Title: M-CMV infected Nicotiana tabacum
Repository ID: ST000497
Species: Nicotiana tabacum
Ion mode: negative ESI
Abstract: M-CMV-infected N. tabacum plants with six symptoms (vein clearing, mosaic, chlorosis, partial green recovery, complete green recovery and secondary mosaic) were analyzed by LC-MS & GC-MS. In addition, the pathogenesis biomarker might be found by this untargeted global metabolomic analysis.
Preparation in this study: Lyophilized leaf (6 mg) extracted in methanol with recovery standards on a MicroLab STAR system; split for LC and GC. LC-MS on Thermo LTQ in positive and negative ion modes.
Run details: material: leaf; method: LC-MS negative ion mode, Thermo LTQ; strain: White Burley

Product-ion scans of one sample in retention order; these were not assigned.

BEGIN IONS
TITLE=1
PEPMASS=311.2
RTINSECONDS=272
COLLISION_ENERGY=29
267.2 75
268.1 9
284.2 2
293.1 100
294.2 22
END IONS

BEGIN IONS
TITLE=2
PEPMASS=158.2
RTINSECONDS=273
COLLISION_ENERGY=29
113.0 1
158.1 100
END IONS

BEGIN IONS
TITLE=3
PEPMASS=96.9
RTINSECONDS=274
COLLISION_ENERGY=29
52.7 3
96.7 100
END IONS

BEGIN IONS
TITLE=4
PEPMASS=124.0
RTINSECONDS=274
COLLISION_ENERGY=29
59.8 5
61.7 49
79.2 9
79.8 39
85.9 1
90.9 11
92.9 1
94.0 1
97.0 1
104.9 8
105.8 1
123.8 100
END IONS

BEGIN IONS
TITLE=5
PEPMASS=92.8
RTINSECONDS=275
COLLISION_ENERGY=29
71.9 1
92.8 100
END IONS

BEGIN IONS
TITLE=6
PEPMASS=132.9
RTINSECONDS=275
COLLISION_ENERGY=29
114.8 1
119.0 1
132.9 100
END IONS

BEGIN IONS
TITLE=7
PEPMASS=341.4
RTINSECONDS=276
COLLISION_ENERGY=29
170.9 15
193.0 22
211.0 32
212.1 6
225.1 61
226.2 9
243.2 100
244.2 11
253.1 13
291.1 38
292.2 7
305.2 9
309.2 10
323.2 12
END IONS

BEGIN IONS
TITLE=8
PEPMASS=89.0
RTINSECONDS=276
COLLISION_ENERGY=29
74.9 1
75.9 1
88.8 100
END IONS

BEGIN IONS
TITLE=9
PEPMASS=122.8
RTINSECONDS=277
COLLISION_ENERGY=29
59.7 1
77.8 3
79.9 1
90.9 5
96.7 1
101.9 1
103.8 1
104.9 2
122.7 100
END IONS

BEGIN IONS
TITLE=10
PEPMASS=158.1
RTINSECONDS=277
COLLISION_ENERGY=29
138.9 1
158.0 100
END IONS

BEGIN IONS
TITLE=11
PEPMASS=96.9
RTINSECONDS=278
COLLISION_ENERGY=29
52.7 3
96.7 100
END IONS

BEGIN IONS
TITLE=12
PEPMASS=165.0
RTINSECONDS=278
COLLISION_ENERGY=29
60.8 6
73.8 20
92.9 10
101.1 16
101.8 17
120.9 13
132.9 14
135.2 7
136.2 22
137.0 41
146.8 100
147.9 15
148.9 26
164.9 30
END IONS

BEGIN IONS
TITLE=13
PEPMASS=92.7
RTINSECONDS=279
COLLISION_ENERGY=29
91.8 13
92.8 100
END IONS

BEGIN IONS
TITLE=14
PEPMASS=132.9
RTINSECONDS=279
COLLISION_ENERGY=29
100.9 1
114.8 2
133.0 100
END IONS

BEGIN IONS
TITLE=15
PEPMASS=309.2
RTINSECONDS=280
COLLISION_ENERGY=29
171.0 3
211.1 11
251.0 2
291.2 100
292.3 2
END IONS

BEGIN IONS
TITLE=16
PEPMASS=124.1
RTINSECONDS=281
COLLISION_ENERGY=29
59.7 11
61.8 55
69.0 2
79.5 65
80.8 3
90.9 16
93.1 1
96.9 6
104.9 16
123.7 100
END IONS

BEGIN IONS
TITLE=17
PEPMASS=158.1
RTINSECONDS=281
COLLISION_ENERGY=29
113.0 1
129.0 1
158.0 100
END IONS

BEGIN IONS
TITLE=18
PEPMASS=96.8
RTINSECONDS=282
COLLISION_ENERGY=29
52.8 5
96.8 100
END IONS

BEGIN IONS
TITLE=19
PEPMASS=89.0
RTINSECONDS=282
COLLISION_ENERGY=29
87.9 32
88.8 100
END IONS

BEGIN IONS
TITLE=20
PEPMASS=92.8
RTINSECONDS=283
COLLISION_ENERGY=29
91.8 9
92.8 100
END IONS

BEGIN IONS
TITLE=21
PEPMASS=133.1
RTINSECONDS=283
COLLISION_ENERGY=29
114.7 1
132.9 100
END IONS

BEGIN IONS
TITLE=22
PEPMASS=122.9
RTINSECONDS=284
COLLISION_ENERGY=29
59.9 2
77.8 3
79.9 1
90.7 5
96.7 2
104.0 2
105.0 2
122.9 100
END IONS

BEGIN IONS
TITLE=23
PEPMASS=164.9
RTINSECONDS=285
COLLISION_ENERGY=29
73.9 11
74.8 9
93.0 8
100.5 10
101.9 10
120.9 12
133.0 13
134.0 4
135.8 16
136.9 34
146.9 100
147.9 10
148.8 28
164.8 23
END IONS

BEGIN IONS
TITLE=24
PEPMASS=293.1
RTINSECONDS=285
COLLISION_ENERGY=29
221.1 38
236.1 100
237.2 1
END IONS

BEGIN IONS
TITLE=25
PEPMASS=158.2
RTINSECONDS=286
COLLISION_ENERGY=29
96.9 1
113.9 1
114.8 2
139.0 1
141.0 1
158.1 100
END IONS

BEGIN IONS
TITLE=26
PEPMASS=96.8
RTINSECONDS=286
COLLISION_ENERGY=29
52.8 3
96.7 100
END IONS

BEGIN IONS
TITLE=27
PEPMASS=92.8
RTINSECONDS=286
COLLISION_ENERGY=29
73.9 1
92.8 100
END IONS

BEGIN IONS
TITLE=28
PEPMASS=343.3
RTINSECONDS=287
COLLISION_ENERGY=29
171.0 9
193.1 28
211.1 36
212.1 4
225.0 77
226.1 10
243.1 100
244.1 13
293.2 49
294.2 9
311.2 67
312.2 12
325.3 21
326.4 5
END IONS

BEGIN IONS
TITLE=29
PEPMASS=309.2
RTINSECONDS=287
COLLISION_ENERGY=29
165.0 1
171.1 1
193.2 2
209.2 2
227.1 8
247.1 2
273.3 2
291.2 100
292.3 4
END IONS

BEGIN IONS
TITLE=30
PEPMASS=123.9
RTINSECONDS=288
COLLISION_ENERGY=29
59.8 12
61.7 39
79.6 44
80.8 4
90.8 17
104.8 8
123.8 100
END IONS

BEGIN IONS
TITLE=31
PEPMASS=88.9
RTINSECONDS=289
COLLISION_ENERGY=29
70.9 1
88.7 100
END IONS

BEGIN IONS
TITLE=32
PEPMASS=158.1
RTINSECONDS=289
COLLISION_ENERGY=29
112.8 1
128.9 1
138.8 1
158.0 100
END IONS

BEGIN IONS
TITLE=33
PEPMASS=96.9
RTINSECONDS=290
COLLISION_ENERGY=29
52.7 3
96.8 100
END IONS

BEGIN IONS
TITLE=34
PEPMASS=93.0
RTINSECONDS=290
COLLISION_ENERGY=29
60.9 1
92.8 100
END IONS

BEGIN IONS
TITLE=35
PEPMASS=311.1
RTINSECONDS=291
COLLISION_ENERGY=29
170.9 9
293.2 100
END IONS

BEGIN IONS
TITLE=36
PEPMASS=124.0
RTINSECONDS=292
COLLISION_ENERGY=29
59.7 10
61.8 54
79.1 11
79.8 28
81.0 5
90.7 20
97.0 3
105.0 6
106.2 4
123.9 100
END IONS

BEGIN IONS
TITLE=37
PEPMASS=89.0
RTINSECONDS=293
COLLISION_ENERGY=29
87.8 28
88.7 100
END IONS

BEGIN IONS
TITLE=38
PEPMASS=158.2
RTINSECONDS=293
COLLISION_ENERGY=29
96.9 1
112.9 1
114.0 1
115.0 2
128.8 1
139.0 1
140.0 1
141.0 1
158.1 100
END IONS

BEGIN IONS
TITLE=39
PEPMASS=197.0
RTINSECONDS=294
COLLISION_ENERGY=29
153.0 41
179.0 100
180.2 1
180.9 12
END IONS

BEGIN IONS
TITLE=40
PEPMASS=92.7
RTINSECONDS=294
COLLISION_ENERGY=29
72.0 1
73.9 1
92.9 100
END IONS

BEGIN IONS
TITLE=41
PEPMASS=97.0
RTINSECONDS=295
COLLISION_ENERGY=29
52.6 3
96.6 100
END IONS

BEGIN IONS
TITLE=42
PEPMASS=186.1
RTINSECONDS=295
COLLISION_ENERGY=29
90.7 16
91.9 22
92.7 18
122.0 17
122.9 18
123.8 33
125.0 55
140.9 35
146.1 18
147.0 43
148.0 44
166.1 59
167.0 100
168.1 54
END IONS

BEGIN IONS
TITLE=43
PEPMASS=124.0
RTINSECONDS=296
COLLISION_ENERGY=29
59.8 13
61.7 51
79.5 53
90.8 18
104.9 15
123.7 100
END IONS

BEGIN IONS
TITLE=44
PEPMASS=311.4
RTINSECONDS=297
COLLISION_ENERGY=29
139.0 4
162.9 2
171.0 13
193.1 47
194.1 6
209.1 4
211.0 27
212.2 4
227.1 3
249.1 3
291.3 2
292.3 5
293.2 100
294.3 18
END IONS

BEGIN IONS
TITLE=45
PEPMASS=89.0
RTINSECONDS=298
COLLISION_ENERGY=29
87.9 30
88.9 100
END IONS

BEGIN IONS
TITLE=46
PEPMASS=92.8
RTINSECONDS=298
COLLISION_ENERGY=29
91.8 10
92.8 100
END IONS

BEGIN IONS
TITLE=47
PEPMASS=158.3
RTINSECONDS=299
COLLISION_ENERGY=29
112.9 1
114.8 7
128.9 1
139.0 1
140.2 1
141.0 1
158.0 100
END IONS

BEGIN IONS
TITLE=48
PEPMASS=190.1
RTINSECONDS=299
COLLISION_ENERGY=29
189.4 12
190.2 100
END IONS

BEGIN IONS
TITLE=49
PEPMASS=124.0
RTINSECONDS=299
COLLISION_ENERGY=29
59.8 6
61.7 19
79.8 9
90.7 14
95.0 2
105.0 2
123.8 100
END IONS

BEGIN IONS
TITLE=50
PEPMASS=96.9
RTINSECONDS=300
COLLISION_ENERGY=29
52.7 4
96.8 100
END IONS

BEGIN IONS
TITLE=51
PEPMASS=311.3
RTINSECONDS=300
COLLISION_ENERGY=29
139.0 13
171.0 24
172.0 3
193.0 8
197.0 4
201.1 2
209.1 2
211.0 12
213.1 4
269.2 6
275.2 3
292.4 6
293.1 100
294.2 20
END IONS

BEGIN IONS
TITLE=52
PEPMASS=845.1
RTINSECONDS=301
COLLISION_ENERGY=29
327.3 34
364.5 33
445.4 36
462.7 35
580.4 31
620.7 100
627.6 39
683.3 47
782.5 39
800.4 52
807.5 42
812.6 33
825.0 65
831.2 34
END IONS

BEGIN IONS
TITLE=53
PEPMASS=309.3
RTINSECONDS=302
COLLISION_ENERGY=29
114.9 4
137.0 4
152.9 2
154.9 15
171.0 15
172.0 1
193.0 11
194.2 1
209.1 3
211.2 1
263.2 3
265.2 5
291.3 100
292.2 16
END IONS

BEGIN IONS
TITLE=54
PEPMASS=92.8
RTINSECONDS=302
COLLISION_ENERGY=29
60.0 1
72.9 1
92.8 100
END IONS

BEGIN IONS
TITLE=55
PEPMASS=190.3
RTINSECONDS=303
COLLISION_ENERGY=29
144.9 2
147.0 1
163.0 1
170.1 1
172.8 3
175.9 1
190.2 100
END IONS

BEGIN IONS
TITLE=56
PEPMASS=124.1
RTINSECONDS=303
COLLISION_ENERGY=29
59.3 4
60.0 7
61.7 45
78.7 8
79.8 30
90.8 18
94.9 2
96.8 7
104.1 3
104.9 10
123.8 100
END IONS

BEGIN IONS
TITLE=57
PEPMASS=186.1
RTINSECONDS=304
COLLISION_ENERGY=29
90.8 20
91.8 24
92.9 17
116.0 16
123.9 37
124.9 47
141.0 21
146.9 34
147.9 41
148.8 14
166.0 32
167.0 100
167.9 44
186.0 19
END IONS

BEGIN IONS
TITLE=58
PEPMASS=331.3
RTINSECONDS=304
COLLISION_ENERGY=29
313.2 100
314.2 25
331.3 25
END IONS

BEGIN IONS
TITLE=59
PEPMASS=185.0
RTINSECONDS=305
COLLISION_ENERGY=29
90.9 9
92.9 10
121.0 9
121.9 9
124.8 11
139.8 15
140.9 19
146.0 11
146.9 18
147.9 9
165.0 9
165.9 38
166.9 39
185.1 100
END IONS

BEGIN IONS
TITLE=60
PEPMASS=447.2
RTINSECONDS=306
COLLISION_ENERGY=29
148.8 7
158.8 5
179.0 3
240.9 2
267.2 2
313.5 1
314.3 1
347.1 10
348.1 2
417.2 21
418.2 5
431.2 1
432.3 4
447.2 100
END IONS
